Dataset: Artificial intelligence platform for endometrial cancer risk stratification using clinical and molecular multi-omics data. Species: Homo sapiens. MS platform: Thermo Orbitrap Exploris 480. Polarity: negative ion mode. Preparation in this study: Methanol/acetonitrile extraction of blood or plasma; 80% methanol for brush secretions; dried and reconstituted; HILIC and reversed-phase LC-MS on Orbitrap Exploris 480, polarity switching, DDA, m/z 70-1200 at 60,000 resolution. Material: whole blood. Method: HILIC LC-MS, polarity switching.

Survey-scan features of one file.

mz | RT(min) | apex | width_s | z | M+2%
171.139 | 0.75 | 1.6e7 | 2 | - | -
180.842 | 0.75 | 1.4e7 | 3 | - | -
178.054 | 0.75 | 1.3e7 | 2 | - | -
178.844 | 0.75 | 1.3e7 | 2 | - | -
551.468 | 0.75 | 9.4e6 | 4 | - | -
445.332 | 0.76 | 1.1e8 | 3 | 1 | -
557.457 | 0.76 | 1.0e8 | 3 | 1 | -
573.452 | 0.76 | 7.8e7 | 3 | 1 | -
188.951 | 0.76 | 7.7e7 | 3 | - | -
575.468 | 0.76 | 7.1e7 | 3 | 1 | -
447.348 | 0.76 | 6.1e7 | 3 | 1 | -
190.949 | 0.76 | 5.4e7 | 3 | - | -
144.962 | 0.76 | 4.5e7 | 3 | - | -
449.364 | 0.76 | 4.1e7 | 3 | 1 | -
473.363 | 0.76 | 4.1e7 | 3 | 1 | -
501.395 | 0.76 | 4.0e7 | 3 | 1 | -
559.473 | 0.76 | 3.8e7 | 3 | 1 | -
296.187 | 0.76 | 3.6e7 | 2 | - | -
273.034 | 0.76 | 3.5e7 | 2 | 1 | -
146.959 | 0.76 | 3.1e7 | 3 | - | -
503.411 | 0.76 | 3.1e7 | 3 | 1 | -
577.483 | 0.76 | 2.9e7 | 3 | 1 | -
391.285 | 0.76 | 2.9e7 | 3 | 1 | -
425.364 | 0.76 | 2.1e7 | 3 | 1 | -
549.452 | 0.76 | 2.1e7 | 3 | 1 | -
475.379 | 0.76 | 2.0e7 | 3 | 1 | -
165.092 | 0.76 | 2.0e7 | 2 | - | -
169.123 | 0.76 | 2.0e7 | 3 | - | -
555.442 | 0.76 | 1.9e7 | 3 | - | -
419.317 | 0.76 | 1.7e7 | 3 | - | -
72.993 | 0.76 | 1.5e7 | 3 | - | -
187.134 | 0.76 | 1.2e7 | 3 | - | -
143.108 | 0.76 | 1.2e7 | 2 | - | -
433.332 | 0.76 | 1.1e7 | 3 | 1 | -
423.348 | 0.76 | 1.1e7 | 3 | - | -
571.436 | 0.76 | 1.1e7 | 3 | - | -
471.348 | 0.76 | 1.1e7 | 3 | 1 | -
531.442 | 0.76 | 1.1e7 | 3 | - | -
477.395 | 0.76 | 1.0e7 | 3 | - | -
216.045 | 0.76 | 8.9e6 | 3 | - | -
499.380 | 0.76 | 8.6e6 | 2 | - | -
593.478 | 0.77 | 1.8e8 | 3 | 1 | -
595.494 | 0.77 | 1.2e8 | 3 | 1 | -
591.463 | 0.77 | 7.8e7 | 3 | 1 | -
537.416 | 0.77 | 5.8e7 | 3 | 1 | -
517.390 | 0.77 | 5.8e7 | 3 | 1 | -
463.343 | 0.77 | 5.1e7 | 3 | 1 | -
465.358 | 0.77 | 4.9e7 | 3 | 1 | -
467.374 | 0.77 | 4.5e7 | 3 | 1 | -
519.405 | 0.77 | 4.4e7 | 3 | 1 | -
491.374 | 0.77 | 3.7e7 | 3 | 1 | -
493.390 | 0.77 | 3.6e7 | 3 | 1 | -
521.421 | 0.77 | 3.1e7 | 3 | 1 | -
489.358 | 0.77 | 2.4e7 | 3 | 1 | -
495.406 | 0.77 | 2.2e7 | 3 | 1 | -
421.332 | 0.77 | 2.0e7 | 3 | 1 | -
535.400 | 0.77 | 2.0e7 | 3 | 1 | -
589.448 | 0.77 | 2.0e7 | 3 | - | -
545.421 | 0.77 | 2.0e7 | 3 | 1 | -
567.462 | 0.77 | 1.9e7 | 3 | 1 | -
439.343 | 0.77 | 1.8e7 | 3 | - | -
437.327 | 0.77 | 1.8e7 | 3 | - | -
461.327 | 0.77 | 1.5e7 | 3 | - | -
547.437 | 0.77 | 1.5e7 | 3 | 1 | -
565.447 | 0.77 | 1.4e7 | 3 | - | -
443.317 | 0.77 | 1.4e7 | 3 | 1 | -
509.384 | 0.77 | 1.3e7 | 2 | - | -
365.269 | 0.77 | 1.1e7 | 3 | - | -
523.436 | 0.77 | 1.0e7 | 3 | - | -
533.384 | 0.77 | 1.0e7 | 2 | - | -
451.343 | 0.77 | 9.0e6 | 3 | - | -
481.353 | 0.77 | 8.5e6 | 3 | - | -
453.359 | 0.77 | 8.4e6 | 3 | - | -
515.374 | 0.77 | 8.3e6 | 3 | - | -
816.575 | 0.78 | 6.7e7 | 3 | 1 | 21
742.538 | 0.78 | 4.7e7 | 3 | 1 | 15
840.575 | 0.78 | 4.5e7 | 3 | 1 | -
766.539 | 0.78 | 2.7e7 | 3 | 1 | -
864.575 | 0.78 | 2.5e7 | 3 | 1 | -
842.589 | 0.78 | 2.3e7 | 3 | 1 | -
790.537 | 0.78 | 1.4e7 | 3 | 1 | -
768.552 | 0.78 | 1.2e7 | 3 | 1 | -
866.588 | 0.78 | 1.1e7 | 3 | - | -
844.605 | 0.78 | 1.1e7 | 3 | 1 | -
836.480 | 0.78 | 9.3e6 | 3 | - | -
167.035 | 0.78 | 9.0e6 | 5 | - | -
227.202 | 0.79 | 1.7e7 | 9 | 1 | -
80.917 | 0.81 | 4.7e8 | 5 | - | -
78.919 | 0.81 | 4.4e8 | 8 | - | -
281.248 | 0.81 | 3.5e8 | 7 | 1 | -
279.233 | 0.81 | 3.2e8 | 7 | 1 | 1
255.233 | 0.81 | 2.6e8 | 8 | 1 | -
283.264 | 0.81 | 5.7e7 | 8 | 1 | 3
253.217 | 0.81 | 3.6e7 | 8 | 1 | 3
277.217 | 0.81 | 2.4e7 | 7 | 1 | -
303.233 | 0.82 | 1.1e7 | 7 | - | -
72.993 | 0.85 | 3.5e7 | 8 | 1 | -
246.075 | 0.87 | 5.7e7 | 6 | 2 | -
80.917 | 0.88 | 3.7e8 | 2 | - | -
80.917 | 0.92 | 3.0e8 | 3 | - | -
194.013 | 0.93 | 1.4e7 | 12 | 1 | -
72.993 | 0.94 | 2.2e7 | 6 | - | -
185.118 | 0.94 | 1.6e7 | 7 | 1 | -
101.061 | 0.94 | 1.0e7 | 3 | - | -
425.200 | 0.94 | 8.4e6 | 8 | 1 | -
144.962 | 0.95 | 2.2e7 | 7 | 1 | 67
273.034 | 0.95 | 1.7e7 | 5 | 1 | 6
116.928 | 0.95 | 1.4e7 | 6 | - | -
188.951 | 0.96 | 4.3e7 | 6 | 1 | 66
187.134 | 0.96 | 8.8e6 | 5 | 1 | -
115.040 | 0.97 | 1.7e8 | 10 | 1 | 1
539.431 | 0.97 | 1.2e7 | 8 | 1 | 10
296.187 | 0.97 | 9.8e6 | 7 | 1 | -
557.457 | 0.98 | 4.5e7 | 8 | 1 | -
183.030 | 0.98 | 3.0e7 | 19 | 1 | -
559.473 | 0.98 | 1.6e7 | 9 | 1 | -
555.442 | 0.98 | 9.2e6 | 14 | 1 | -
503.411 | 0.99 | 1.1e7 | 21 | 1 | -
165.092 | 1.01 | 1.4e7 | 8 | - | -
87.009 | 1.06 | 1.7e7 | 11 | - | -
101.024 | 1.07 | 8.6e6 | 5 | - | -
116.928 | 1.11 | 3.2e7 | 9 | - | -
136.007 | 1.11 | 2.3e7 | 3 | 1 | -
163.018 | 1.14 | 2.8e7 | 22 | 1 | -
111.020 | 1.20 | 3.5e7 | 13 | - | -
101.024 | 1.20 | 2.3e7 | 11 | 1 | -
115.076 | 1.20 | 1.2e7 | 16 | - | -
121.029 | 1.32 | 1.0e7 | 4 | - | -
99.009 | 1.37 | 1.8e7 | 3 | - | -
83.014 | 1.42 | 4.3e7 | 3 | 1 | -
575.468 | 1.43 | 4.1e7 | 15 | 1 | -
447.348 | 1.43 | 3.5e7 | 15 | 1 | -
473.363 | 1.43 | 2.3e7 | 14 | 1 | -
489.358 | 1.43 | 2.2e7 | 14 | - | -
101.024 | 1.43 | 2.1e7 | 9 | - | -
449.364 | 1.43 | 2.0e7 | 13 | 1 | -
273.034 | 1.43 | 1.6e7 | 22 | 1 | -
419.317 | 1.43 | 1.2e7 | 15 | 1 | -
263.129 | 1.43 | 9.9e6 | 7 | 1 | -
286.724 | 1.43 | 9.1e6 | 10 | - | -
495.406 | 1.43 | 9.0e6 | 14 | - | -
571.436 | 1.43 | 8.9e6 | 14 | - | -
559.473 | 1.43 | 8.4e6 | 13 | 1 | -
468.377 | 1.43 | 8.3e6 | 14 | - | -
281.248 | 1.44 | 1.2e8 | 13 | 1 | -
465.359 | 1.44 | 2.4e7 | 18 | 1 | -
149.061 | 1.44 | 1.4e7 | 9 | - | -
111.020 | 1.44 | 1.4e7 | 9 | - | -
187.134 | 1.44 | 1.3e7 | 12 | 1 | -
222.162 | 1.44 | 1.2e7 | 9 | 2 | -
475.379 | 1.44 | 1.2e7 | 13 | 1 | -
253.217 | 1.44 | 1.2e7 | 12 | 1 | -
254.623 | 1.44 | 1.0e7 | 13 | 2 | -
520.409 | 1.44 | 1.0e7 | 15 | - | -
81.035 | 1.44 | 8.7e6 | 7 | - | -
171.103 | 1.44 | 8.4e6 | 12 | - | -
183.030 | 1.46 | 9.1e8 | 9 | 1 | 1
99.009 | 1.46 | 1.6e8 | 8 | 1 | -
139.040 | 1.46 | 1.3e8 | 9 | 1 | -
255.233 | 1.46 | 1.3e8 | 13 | 1 | -
279.233 | 1.46 | 1.2e8 | 12 | 1 | -
445.332 | 1.46 | 5.8e7 | 15 | 1 | -
573.452 | 1.46 | 5.6e7 | 13 | 1 | -
498.289 | 1.46 | 4.8e7 | 9 | 1 | 5
297.244 | 1.46 | 3.4e7 | 10 | 2 | -
521.421 | 1.46 | 2.0e7 | 14 | 1 | -
501.395 | 1.46 | 1.8e7 | 12 | 1 | -
295.228 | 1.46 | 1.5e7 | 11 | - | -
431.316 | 1.46 | 1.2e7 | 12 | 1 | -
277.217 | 1.46 | 1.2e7 | 11 | - | -
425.364 | 1.46 | 1.1e7 | 24 | - | -
279.614 | 1.46 | 1.1e7 | 18 | - | -
443.316 | 1.46 | 1.0e7 | 13 | 1 | -
595.494 | 1.47 | 9.1e7 | 13 | 1 | 10
121.029 | 1.47 | 5.7e7 | 9 | 1 | -
491.374 | 1.47 | 2.4e7 | 15 | - | -
286.222 | 1.47 | 2.2e7 | 9 | - | -
493.390 | 1.47 | 2.0e7 | 15 | 1 | -
287.231 | 1.47 | 1.3e7 | 10 | 2 | -
549.452 | 1.47 | 1.2e7 | 13 | 1 | -
529.426 | 1.47 | 1.0e7 | 11 | 1 | -
439.343 | 1.47 | 9.3e6 | 19 | 1 | -
538.419 | 1.47 | 8.3e6 | 15 | - | -
577.483 | 1.48 | 1.8e7 | 15 | - | -
389.270 | 1.48 | 8.3e6 | 14 | 1 | -
283.264 | 1.49 | 3.4e7 | 12 | - | -
591.463 | 1.49 | 3.3e7 | 15 | 1 | -
391.285 | 1.49 | 1.6e7 | 15 | 1 | -
296.737 | 1.49 | 1.3e7 | 11 | - | -
115.040 | 1.49 | 1.2e7 | 9 | - | -
268.204 | 1.49 | 1.1e7 | 10 | 2 | -
269.212 | 1.49 | 1.0e7 | 11 | 2 | -
417.301 | 1.49 | 1.0e7 | 14 | 1 | -
519.405 | 1.50 | 2.7e7 | 15 | - | -
518.393 | 1.50 | 1.1e7 | 17 | - | -
547.437 | 1.50 | 1.0e7 | 14 | - | -
270.207 | 1.50 | 9.3e6 | 11 | - | -
437.327 | 1.50 | 8.7e6 | 19 | - | -
87.009 | 1.51 | 1.5e7 | 3 | - | -
539.431 | 1.52 | 3.5e7 | 17 | 1 | 7
